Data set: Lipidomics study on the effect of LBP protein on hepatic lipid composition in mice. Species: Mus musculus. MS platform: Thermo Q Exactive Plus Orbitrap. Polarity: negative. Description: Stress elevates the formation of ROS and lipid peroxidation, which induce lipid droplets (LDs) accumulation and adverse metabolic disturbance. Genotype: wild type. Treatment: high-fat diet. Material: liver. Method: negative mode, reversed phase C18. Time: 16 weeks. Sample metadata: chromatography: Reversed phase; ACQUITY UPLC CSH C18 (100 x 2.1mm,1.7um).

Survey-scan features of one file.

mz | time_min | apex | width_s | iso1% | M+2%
404.9194 | 18.73 | 4.3e4 | 37 | - | -
256.8610 | 18.73 | 4.0e4 | 135 | - | -
325.1012 | 18.75 | 9.1e4 | 137 | - | -
399.8697 | 18.75 | 5.9e4 | 124 | - | -
495.3003 | 18.77 | 4.8e4 | 102 | - | -
303.1428 | 18.77 | 4.7e4 | 261 | - | -
332.0156 | 18.77 | 4.4e4 | 90 | - | -
214.9530 | 18.80 | 5.3e4 | 34 | - | -
526.2151 | 18.80 | 4.8e4 | 143 | - | -
366.9030 | 18.80 | 4.1e4 | 83 | 95 | -
490.1097 | 18.84 | 6.3e4 | 60 | - | -
323.1842 | 18.84 | 3.9e4 | 24 | - | -
289.7416 | 18.86 | 3.0e5 | 34 | - | -
473.6117 | 18.86 | 1.9e5 | 45 | - | -
352.8513 | 18.86 | 7.7e4 | 60 | - | -
309.8928 | 18.86 | 7.6e4 | 121 | - | -
537.1517 | 18.86 | 4.7e4 | 19 | - | -
418.0689 | 18.86 | 3.9e4 | 48 | - | -
523.1944 | 18.86 | 3.9e4 | 122 | - | -
266.1496 | 18.89 | 3.2e5 | 179 | - | -
299.8641 | 18.89 | 2.2e5 | 108 | - | -
350.1231 | 18.89 | 1.4e5 | 163 | - | -
436.8178 | 18.89 | 7.4e4 | 20 | - | -
313.8364 | 18.89 | 6.6e4 | 108 | - | -
497.1022 | 18.89 | 6.4e4 | 67 | - | -
214.9492 | 18.89 | 5.5e4 | 65 | - | -
498.0963 | 18.89 | 4.9e4 | 88 | - | -
273.9165 | 18.89 | 4.1e4 | 97 | - | -
261.8906 | 18.91 | 1.7e5 | 133 | - | -
292.0425 | 18.91 | 4.4e4 | 48 | - | -
587.0413 | 18.91 | 4.3e4 | 12 | - | -
221.8869 | 18.93 | 1.9e5 | 110 | - | -
344.8827 | 18.96 | 1.4e5 | 109 | - | -
469.6193 | 18.96 | 4.1e4 | 14 | 79 | -
256.9377 | 18.96 | 4.0e4 | 23 | - | -
346.8796 | 18.98 | 1.6e5 | 95 | - | -
522.1920 | 18.98 | 1.1e5 | 177 | - | -
403.2617 | 18.98 | 8.8e4 | 42 | - | -
506.1280 | 18.98 | 7.8e4 | 116 | - | -
201.8002 | 18.98 | 6.9e4 | 72 | - | -
220.8122 | 18.98 | 6.7e4 | 46 | - | -
675.9763 | 18.98 | 6.3e4 | 72 | - | -
275.7819 | 18.98 | 5.0e4 | 16 | - | -
297.8671 | 19.00 | 2.1e5 | 112 | - | -
327.9533 | 19.00 | 5.4e4 | 53 | - | -
596.1612 | 19.00 | 4.5e4 | 142 | - | -
347.8465 | 19.02 | 5.3e4 | 86 | - | -
516.1863 | 19.02 | 4.1e4 | 117 | - | -
301.8610 | 19.09 | 7.2e4 | 108 | - | -
298.8527 | 19.11 | 2.3e5 | 159 | - | -
331.8828 | 19.11 | 1.9e5 | 128 | - | -
267.1418 | 19.11 | 1.2e5 | 170 | - | -
218.8152 | 19.11 | 7.5e4 | 49 | - | -
214.9885 | 19.11 | 6.2e4 | 25 | - | -
269.1376 | 19.11 | 4.7e4 | 150 | - | -
438.8149 | 19.11 | 4.4e4 | 39 | - | -
215.0303 | 19.11 | 3.9e4 | 8 | - | -
505.1338 | 19.14 | 8.0e4 | 108 | - | -
214.9520 | 19.14 | 6.4e4 | 30 | - | -
410.8097 | 19.14 | 5.6e4 | 118 | - | -
300.9178 | 19.14 | 4.1e4 | 45 | - | -
209.8319 | 19.16 | 1.1e5 | 113 | - | -
506.3323 | 19.16 | 8.8e4 | 92 | - | -
515.1119 | 19.16 | 7.3e4 | 30 | - | -
389.8024 | 19.16 | 6.3e4 | 86 | - | -
590.1795 | 19.16 | 5.1e4 | 169 | - | -
585.0442 | 19.16 | 4.9e4 | 88 | - | -
494.6206 | 19.16 | 4.4e4 | 19 | - | -
324.1076 | 19.18 | 4.9e4 | 31 | - | -
587.0409 | 19.18 | 4.1e4 | 10 | - | -
486.3487 | 19.23 | 6.6e4 | 122 | - | -
355.9354 | 19.23 | 6.0e4 | 86 | - | -
317.9245 | 19.23 | 5.9e4 | 113 | - | -
269.8393 | 19.23 | 4.2e4 | 49 | - | -
256.2344 | 19.23 | 3.9e4 | 34 | - | -
281.9481 | 19.25 | 8.4e4 | 166 | - | -
608.1895 | 19.25 | 4.8e4 | 88 | - | -
297.7733 | 19.27 | 8.9e4 | 110 | - | -
606.1915 | 19.27 | 6.7e4 | 14 | - | -
214.0129 | 19.27 | 4.2e4 | 10 | - | -
563.5503 | 19.30 | 3.5e5 | 38 | - | -
313.8636 | 19.30 | 2.1e5 | 163 | - | -
219.8898 | 19.30 | 1.8e5 | 117 | - | -
586.0384 | 19.30 | 1.4e5 | 84 | - | -
534.1526 | 19.30 | 1.3e5 | 76 | 32 | 77
538.1474 | 19.30 | 4.1e4 | 45 | - | -
502.1346 | 19.32 | 3.2e5 | 136 | 29 | -
217.8636 | 19.32 | 1.7e5 | 117 | - | -
311.8253 | 19.32 | 9.0e4 | 101 | - | -
402.6859 | 19.32 | 6.3e4 | 16 | - | -
594.1639 | 19.32 | 5.9e4 | 90 | - | -
214.9489 | 19.32 | 5.4e4 | 7 | - | -
242.8962 | 19.32 | 5.1e4 | 114 | - | -
744.9493 | 19.32 | 5.0e4 | 74 | - | -
626.0884 | 19.32 | 4.8e4 | 41 | - | -
277.1425 | 19.32 | 4.1e4 | 37 | - | -
386.9296 | 19.32 | 4.0e4 | 10 | - | -
264.0283 | 19.34 | 2.1e5 | 165 | - | -
227.8925 | 19.34 | 1.0e5 | 140 | - | -
334.7557 | 19.34 | 7.9e4 | 128 | - | -
